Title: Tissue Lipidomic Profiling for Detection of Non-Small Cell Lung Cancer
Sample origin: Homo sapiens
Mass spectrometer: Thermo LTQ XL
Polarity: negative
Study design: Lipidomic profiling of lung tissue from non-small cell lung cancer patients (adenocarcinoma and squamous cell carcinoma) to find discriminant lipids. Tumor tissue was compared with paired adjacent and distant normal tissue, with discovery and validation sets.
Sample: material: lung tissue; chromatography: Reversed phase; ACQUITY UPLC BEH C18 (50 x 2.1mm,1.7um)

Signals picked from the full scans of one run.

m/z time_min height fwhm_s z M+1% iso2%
764.544 8.83 5.0e4 10 - - -
916.595 8.83 4.7e4 9 - - -
633.559 8.83 4.6e4 14 - - -
770.551 8.85 1.1e5 16 - - -
109.998 8.85 9.2e4 69 - - -
958.519 8.85 8.9e4 35 1 78 -
249.042 8.86 7.6e4 52 - - -
307.067 8.86 6.5e4 111 - - -
275.069 8.86 5.8e4 57 - - -
248.973 8.86 5.7e4 24 - - -
833.520 8.88 6.9e4 44 - - -
596.527 8.90 3.5e5 21 1 43 -
382.088 8.90 1.3e5 12 - - -
117.019 8.90 1.1e5 72 - - -
727.547 8.90 6.3e4 21 - - -
126.018 8.90 6.0e4 14 - - -
218.047 8.90 5.6e4 51 - - -
269.212 8.90 5.3e4 29 - - -
197.389 8.90 5.3e4 18 - - -
134.893 8.90 5.2e4 8 - - -
230.057 8.90 4.9e4 9 - - -
323.079 8.92 1.8e5 85 - - -
197.138 8.92 1.2e5 24 - - -
664.514 8.92 8.4e4 23 - - -
789.486 8.92 8.4e4 23 - - -
225.041 8.92 8.2e4 49 - - -
1130.663 8.92 7.9e4 12 - - -
283.264 8.92 6.5e4 12 - - -
129.054 8.92 6.3e4 7 - - -
152.995 8.92 5.7e4 12 - - -
112.011 8.92 5.0e4 30 - - -
172.014 8.92 5.0e4 112 - - -
229.025 8.94 1.3e5 66 - - -
959.020 8.94 1.0e5 24 - - -
211.025 8.94 7.2e4 67 - - -
193.035 8.94 5.6e4 87 - - -
130.050 8.94 5.2e4 44 - - -
264.077 8.94 4.7e4 9 - - -
351.074 8.96 1.2e5 37 - - -
788.449 8.96 1.2e5 27 1 50 -
147.029 8.96 9.1e4 35 - - -
145.003 8.96 7.0e4 187 - - -
614.519 8.96 6.3e4 23 - - -
233.047 8.96 5.9e4 55 - - -
255.233 8.96 5.8e4 38 - - -
325.078 8.98 3.1e5 52 - - -
574.478 8.98 6.0e4 35 - - -
817.572 8.98 5.4e4 29 - - -
308.984 8.98 5.4e4 45 - - -
280.056 8.98 5.0e4 17 - - -
309.174 9.00 6.8e4 15 - - -
234.042 9.00 5.3e4 66 - - -
701.510 9.02 1.0e5 22 - - -
586.498 9.02 9.4e4 22 - - -
772.530 9.02 6.6e4 7 - - -
248.082 9.02 6.3e4 59 - - -
279.053 9.04 3.2e5 49 - - -
957.630 9.04 1.4e5 24 - - -
613.517 9.04 1.3e5 20 - - -
945.510 9.04 7.9e4 7 - - -
666.060 9.04 5.8e4 20 - - -
871.572 9.04 4.6e4 14 - - -
738.544 9.06 3.5e5 20 1 50 15
700.908 9.06 6.0e4 45 - - -
149.993 9.06 5.8e4 85 - - -
193.023 9.08 2.1e5 39 - - -
789.612 9.08 1.3e5 16 - - -
800.561 9.08 1.2e5 14 - - -
713.533 9.08 7.9e4 15 - - -
185.081 9.08 5.4e4 24 - - -
956.625 9.10 1.1e5 22 - - -
360.715 9.10 6.4e4 44 - - -
162.892 9.10 4.8e4 9 - - -
217.016 9.12 1.1e5 43 - - -
278.057 9.12 9.3e4 58 - - -
136.998 9.12 5.5e4 13 - - -
622.542 9.12 5.1e4 12 - - -
134.893 9.12 5.0e4 15 - - -
712.529 9.13 1.3e5 22 - - -
841.648 9.13 1.1e5 10 1 49 -
1084.658 9.13 8.5e4 13 1 47 -
648.915 9.13 5.8e4 62 - - -
142.050 9.15 5.6e4 17 - - -
166.014 9.15 5.5e4 35 - - -
849.550 9.15 5.2e4 8 - - -
924.621 9.17 2.1e5 23 1 55 -
226.036 9.17 7.1e4 197 - - -
205.051 9.17 6.4e4 259 - - -
175.013 9.17 5.4e4 9 - - -
801.566 9.19 1.7e5 24 - - -
163.014 9.19 9.1e4 170 - - -
198.030 9.19 7.1e4 294 - - -
851.566 9.19 6.7e4 32 - - -
816.569 9.21 1.9e5 50 - - -
868.607 9.21 1.2e5 16 1 60 -
153.029 9.21 5.4e4 15 - - -
909.643 9.21 5.2e4 26 - - -
125.023 9.21 5.0e4 37 - - -
808.607 9.23 7.7e4 15 1 76 -
832.568 9.23 6.4e4 16 1 63 -
295.084 9.23 6.2e4 24 - - -
148.014 9.23 5.6e4 85 - - -
704.561 9.23 5.1e4 23 - - -
754.543 9.25 5.4e4 9 - - -
219.041 9.25 5.3e4 20 - - -
160.998 9.25 4.6e4 14 - - -
840.575 9.27 5.1e5 28 1 52 -
278.093 9.27 2.8e5 118 - - -
195.050 9.27 5.0e4 42 - - -
899.605 9.29 1.4e5 13 1 47 -
906.611 9.29 5.2e4 12 - - -
132.019 9.31 3.9e5 258 - - -
170.046 9.31 6.9e4 245 - - -
208.026 9.31 6.2e4 87 - - -
873.671 9.31 6.1e4 36 - - -
187.014 9.31 5.7e4 67 - - -
209.066 9.31 5.1e4 33 - - -
293.069 9.33 6.0e4 98 - - -
853.580 9.33 5.7e4 30 - - -
150.019 9.33 5.1e4 27 - - -
188.009 9.33 5.0e4 41 - - -
214.025 9.33 4.9e4 19 - - -
275.040 9.33 4.6e4 22 - - -
199.025 9.35 6.0e4 54 - - -
748.568 9.37 6.3e4 67 - - -
812.583 9.37 5.9e4 29 - - -
142.050 9.40 5.4e4 124 - - -
866.629 9.42 2.4e5 24 1 59 -
325.095 9.42 5.1e4 44 - - -
295.084 9.42 4.7e4 13 - - -
814.597 9.44 1.3e5 37 1 40 -
741.527 9.44 5.0e4 13 - - -
568.531 9.46 1.1e5 26 1 39 -
130.050 9.46 6.2e4 35 - - -
115.002 9.46 5.4e4 65 - - -
225.078 9.46 4.8e4 20 - - -
290.069 9.48 3.5e5 78 1 12 -
816.613 9.48 3.0e5 44 1 55 -
311.169 9.48 5.2e4 23 - - -
151.050 9.48 4.7e4 15 - - -
215.057 9.48 4.6e4 8 - - -
190.061 9.50 5.1e4 29 - - -
212.057 9.50 5.0e4 20 - - -
249.978 9.52 1.2e5 6 - - -
844.610 9.54 1.7e5 42 1 46 -
156.030 9.54 6.4e4 41 - - -
935.645 9.54 5.6e4 16 - - -
180.056 9.54 4.6e4 49 - - -
892.645 9.56 1.0e5 16 1 59 -
166.040 9.56 7.9e4 31 - - -
958.518 9.56 4.8e4 10 - - -
274.074 9.58 4.9e4 33 - - -
209.083 9.58 4.8e4 47 - - -
192.030 9.58 4.7e4 40 - - -
193.051 9.62 8.0e4 35 - - -
322.083 9.62 5.2e4 87 - - -
704.524 9.62 4.8e4 12 - - -
594.547 9.64 2.5e5 20 - - -
289.073 9.64 1.0e5 79 - - -
236.105 9.64 6.8e4 62 - - -
125.899 9.64 5.6e4 22 - - -
227.057 9.64 5.6e4 41 - - -
885.630 9.64 5.3e4 22 - - -
950.635 9.68 6.9e4 32 - - -
262.073 9.68 4.6e4 13 - - -
611.538 9.70 5.0e4 15 - - -
595.551 9.72 1.2e5 17 - - -
269.212 9.72 5.6e4 50 - - -
204.956 9.72 5.5e4 13 - - -
169.086 9.72 5.0e4 30 - - -
369.121 9.72 4.8e4 39 - - -
750.475 9.74 1.2e5 20 1 50 -
751.492 9.74 5.8e4 8 - - -
951.638 9.74 5.3e4 8 - - -
166.014 9.74 4.9e4 23 - - -
219.041 9.76 8.8e4 15 - - -
824.582 9.76 7.6e4 21 - - -
818.534 9.77 2.0e5 22 1 54 -
935.637 9.77 6.1e4 9 - - -
209.066 9.77 5.6e4 15 - - -
1092.662 9.79 5.3e5 25 1 61 23
311.169 9.79 5.3e4 41 - - -
958.641 9.81 1.2e5 20 1 61 -
732.546 9.81 1.1e5 21 - - -
1118.677 9.81 7.7e4 28 1 68 -
187.638 9.81 5.7e4 18 - - -
860.540 9.81 5.6e4 31 - - -
850.471 9.81 5.2e4 8 - - -
891.682 9.81 5.1e4 9 - - -
598.542 9.83 7.7e4 16 - - -
373.142 9.83 5.4e4 36 - - -
168.030 9.83 4.9e4 11 - - -
1042.646 9.85 3.7e5 23 - - -
325.184 9.85 1.0e5 28 - - -
194.035 9.85 6.9e4 241 - - -
164.034 9.85 5.5e4 57 - - -
915.597 9.87 4.9e5 15 1 50 17
775.952 9.87 2.7e5 19 2 94 -
877.582 9.87 9.8e4 15 - - -
768.518 9.87 6.8e4 16 - - -
208.062 9.87 5.8e4 45 - - -
777.458 9.87 5.3e4 15 - - -
233.046 9.87 4.6e4 41 - - -
207.067 9.89 1.5e5 281 - - -
308.984 9.89 7.2e4 51 - - -
294.179 9.89 6.6e4 75 - - -
204.030 9.89 4.8e4 72 - - -
1043.649 9.91 2.2e5 23 1 38 -
1068.661 9.91 7.7e4 15 - - -
136.039 9.91 4.7e4 49 - - -
772.551 9.93 2.5e5 19 1 41 -
776.955 9.93 1.4e5 16 - - -
265.148 9.93 1.2e5 126 - - -
134.893 9.93 7.7e4 26 - - -
117.019 9.93 6.7e4 9 - - -
251.057 9.93 5.1e4 35 - - -
180.859 9.93 4.9e4 33 - - -
941.615 9.93 4.7e4 10 - - -
531.174 9.95 5.0e4 25 - - -
681.513 9.95 5.0e4 6 - - -
224.803 9.97 5.1e5 55 - - -
226.801 9.97 3.4e5 55 - - -
316.739 9.97 3.2e5 20 - - -
318.737 9.97 1.6e5 12 - - -
136.862 9.97 1.1e5 23 - - -
255.844 9.97 1.0e5 15 - - -
228.798 9.97 9.4e4 28 - - -
147.030 9.97 8.7e4 63 - - -
1110.672 9.97 7.1e4 30 - - -
1108.658 9.97 6.2e4 24 1 58 -
1069.666 9.97 4.6e4 14 - - -
377.086 9.99 4.1e5 24 1 16 33
244.067 9.99 2.5e5 28 - - -
756.554 9.99 1.3e5 43 1 50 -
676.529 10.01 1.3e5 21 1 39 -
820.590 10.01 6.8e4 20 - - -
188.009 10.01 4.8e4 22 - - -
469.021 10.03 1.1e5 16 - - -
118.028 10.03 5.7e4 83 - - -
1176.765 10.03 5.0e4 16 1 102 -
762.945 10.05 1.6e5 15 2 63 -
192.031 10.07 6.7e4 24 - - -
260.058 10.09 8.7e4 94 - - -
905.625 10.10 6.0e4 12 - - -
724.911 10.10 5.6e4 29 - - -
156.030 10.10 4.8e4 16 - - -
241.073 10.10 4.6e4 16 - - -
564.536 10.14 5.3e4 10 - - -
600.514 10.16 4.5e5 31 1 46 -
874.580 10.16 1.5e5 16 1 46 -
144.044 10.18 4.7e4 85 - - -
866.592 10.20 2.8e5 51 1 54 -
117.019 10.20 8.6e4 15 - - -
703.549 10.22 4.1e5 22 - - -
1095.681 10.22 7.9e4 23 - - -
219.041 10.22 5.8e4 23 - - -
210.078 10.22 5.5e4 24 - - -
227.057 10.22 5.0e4 33 - - -
144.991 10.22 4.8e4 55 - - -
123.055 10.22 4.6e4 23 - - -
934.640 10.24 2.7e5 28 1 55 22
602.510 10.24 1.5e5 29 1 41 -
235.926 10.24 7.8e4 9 - - -
692.449 10.24 7.6e4 28 - - -
820.548 10.24 5.6e4 16 - - -
228.798 10.24 5.3e4 12 - - -
728.556 10.26 3.5e5 43 - - -
780.582 10.28 9.5e4 17 - - -
746.571 10.28 7.6e4 10 - - -
275.040 10.28 6.5e4 92 - - -
187.041 10.28 5.1e4 24 - - -
153.029 10.28 4.8e4 15 - - -
775.575 10.30 9.4e4 13 - - -
871.619 10.30 6.0e4 15 - - -
190.061 10.30 5.4e4 13 - - -
209.066 10.30 5.0e4 6 - - -
141.020 10.32 4.1e5 306 - - -
117.019 10.32 8.4e4 6 - - -
823.584 10.32 7.1e4 34 - - -
213.041 10.32 6.5e4 137 - - -
115.039 10.32 5.2e4 7 - - -
110.023 10.32 5.0e4 79 - - -
234.066 10.32 4.6e4 14 - - -
764.559 10.34 3.0e5 23 1 48 -
239.028 10.34 1.9e5 75 - - -
773.591 10.34 6.3e4 20 - - -
215.057 10.34 5.1e4 44 - - -
960.655 10.34 5.0e4 16 - - -
234.042 10.34 4.7e4 21 - - -
774.568 10.36 3.3e5 15 - - -
908.630 10.36 1.3e5 29 1 57 36
822.580 10.36 7.7e4 34 - - -
130.050 10.36 6.6e4 185 - - -
273.061 10.36 6.1e4 15 - - -
795.639 10.38 8.8e4 32 - - -
175.025 10.38 7.1e4 103 - - -
303.233 10.38 5.7e4 21 - - -
833.526 10.38 5.2e4 29 - - -
218.047 10.38 5.1e4 40 - - -
901.599 10.40 1.0e5 27 - - -
117.019 10.40 8.9e4 10 - - -
820.587 10.40 6.5e4 28 - - -
292.055 10.40 5.6e4 12 - - -
764.524 10.42 5.8e4 10 - - -
115.002 10.42 5.4e4 33 - - -
704.546 10.45 4.8e5 21 1 41 12
976.651 10.45 2.1e5 14 1 51 -
626.529 10.45 2.0e5 20 - - -
858.670 10.45 1.8e5 28 - - -
900.596 10.45 1.8e5 34 - - -
652.545 10.45 1.4e5 22 - - -
878.595 10.45 5.8e4 57 - - -
177.040 10.45 5.2e4 7 - - -
126.018 10.45 4.9e4 48 - - -
662.574 10.47 3.3e5 30 1 47 13
637.561 10.47 2.1e5 26 1 25 -
923.649 10.47 8.4e4 41 - - -
225.061 10.47 7.4e4 180 - - -
199.025 10.47 5.8e4 76 - - -
842.584 10.47 4.9e4 10 - - -
125.899 10.47 4.8e4 44 - - -
653.548 10.51 4.3e5 22 1 39 10
730.564 10.51 2.6e5 27 1 41 -
1136.688 10.51 8.7e4 24 1 72 -
950.634 10.51 6.7e4 27 1 68 -
208.026 10.51 5.5e4 63 - - -
769.559 10.53 5.5e5 22 - - -
636.558 10.53 4.3e5 26 - - -
904.623 10.53 1.8e5 20 1 61 -
816.619 10.53 1.1e5 24 - - -
1014.713 10.53 9.4e4 17 1 56 -
147.030 10.53 8.3e4 89 - - -
224.057 10.53 6.8e4 171 - - -
849.597 10.53 6.6e4 21 - - -
195.050 10.53 6.1e4 69 - - -
117.019 10.59 9.0e4 17 - - -
123.019 10.59 8.1e4 214 - - -
888.624 10.59 4.6e4 12 - - -
770.497 10.63 7.3e4 27 - - -
207.041 10.63 5.3e4 19 - - -
389.120 10.63 5.3e4 11 - - -
724.911 10.63 5.0e4 65 - - -
729.564 10.65 1.4e5 21 - - -
842.630 10.65 1.3e5 39 1 54 -
201.041 10.65 7.4e4 197 - - -
139.014 10.65 6.0e4 141 - - -
189.030 10.65 5.4e4 247 - - -
149.023 10.65 4.9e4 28 - - -
705.579 10.67 4.9e5 19 1 50 -
679.564 10.67 2.9e5 27 1 42 -
193.035 10.67 5.8e4 38 - - -
192.031 10.67 5.5e4 56 - - -
756.577 10.69 4.8e5 32 1 45 15
890.592 10.69 1.5e5 22 1 62 -
307.067 10.69 5.1e4 159 - - -
868.648 10.71 1.4e5 26 - - -
179.035 10.71 6.1e4 175 - - -
725.532 10.73 5.0e4 14 - - -
958.640 10.73 4.9e4 19 - - -
235.926 10.73 4.8e4 8 - - -
690.596 10.75 9.1e4 27 - - -
342.129 10.75 5.1e4 60 - - -
115.029 10.75 4.6e4 23 - - -
885.643 10.76 1.0e5 45 1 40 -
762.590 10.76 5.1e4 24 - - -
215.057 10.76 4.8e4 9 - - -
740.525 10.76 4.8e4 8 - - -
766.577 10.78 1.3e5 23 1 54 -
1118.678 10.78 5.1e4 8 - - -
227.057 10.78 4.6e4 16 - - -
707.586 10.80 6.5e4 26 - - -
180.972 10.80 6.5e4 58 - - -
1105.075 10.82 5.8e4 20 2 106 -
125.023 10.82 4.9e4 35 - - -
892.606 10.84 7.1e4 70 - - -
317.050 10.84 5.5e4 16 - - -
112.988 10.86 5.8e4 11 - - -
148.014 10.86 5.0e4 20 - - -
426.126 10.88 5.2e4 29 - - -
214.062 10.88 5.2e4 12 - - -
599.529 10.90 1.4e5 21 - - -
163.050 10.90 8.9e4 205 - - -
720.547 10.90 6.2e4 21 - - -
188.009 10.90 5.1e4 27 - - -
470.127 10.90 4.9e4 18 - - -
297.244 10.90 4.6e4 144 - - -
881.677 10.92 8.0e4 36 1 62 -
694.600 10.92 6.1e4 28 - - -
1095.680 10.92 5.4e4 36 - - -
626.549 10.94 4.9e5 19 1 33 8
691.465 10.94 8.5e4 18 - - -
820.613 10.94 6.9e4 19 - - -
366.940 10.94 4.8e4 40 - - -
600.533 10.96 5.7e4 16 - - -
718.540 10.98 5.0e5 24 1 44 -
169.086 10.98 5.9e4 75 - - -
740.524 10.98 5.4e4 16 - - -
156.030 11.00 4.8e4 63 - - -
269.212 11.02 6.6e4 185 - - -
764.560 11.04 1.7e5 20 - - -
